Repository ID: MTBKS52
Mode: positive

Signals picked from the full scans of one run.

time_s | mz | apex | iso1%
1066 | 539.526 | 4.6e1 | -
1066 | 716.681 | 4.0e1 | -
1066 | 701.654 | 4.0e1 | -
1066 | 691.675 | 3.9e1 | -
1066 | 569.584 | 3.8e1 | -
1066 | 558.493 | 3.6e1 | -
1066 | 530.447 | 3.1e1 | -
1067 | 595.595 | 6.2e1 | -
1067 | 617.578 | 6.0e1 | -
1067 | 560.506 | 5.0e1 | -
1067 | 520.475 | 4.7e1 | -
1067 | 613.530 | 4.5e1 | -
1068 | 686.645 | 6.2e1 | -
1068 | 498.495 | 4.7e1 | -
1068 | 706.703 | 5.2e1 | -
1068 | 679.659 | 4.2e1 | -
1068 | 710.659 | 3.7e1 | -
1068 | 683.613 | 3.2e1 | -
1069 | 399.804 | 3.7e1 | -
1070 | 272.888 | 5.9e1 | -
1070 | 178.987 | 4.2e1 | -
1070 | 475.714 | 3.2e1 | -
1070 | 274.856 | 6.5e1 | -
1070 | 126.966 | 5.9e1 | -
1070 | 124.959 | 4.1e1 | -
1070 | 108.961 | 2.4e1 | -
1071 | 147.963 | 4.9e1 | -
1071 | 425.767 | 3.1e1 | -
1071 | 430.714 | 2.3e1 | -
1072 | 163.989 | 3.1e1 | -
1072 | 562.687 | 1.5e1 | -
1072 | 254.909 | 5.9e1 | -
1073 | 253.908 | 2.6e1 | -
1073 | 283.911 | 2.5e1 | -
1073 | 436.703 | 1.6e1 | -
1073 | 417.824 | 1.0e1 | -
1073 | 174.953 | 5.5e1 | -
1073 | 573.665 | 1.0e1 | -
1073 | 323.852 | 9.6e0 | -
1074 | 160.955 | 3.2e1 | -
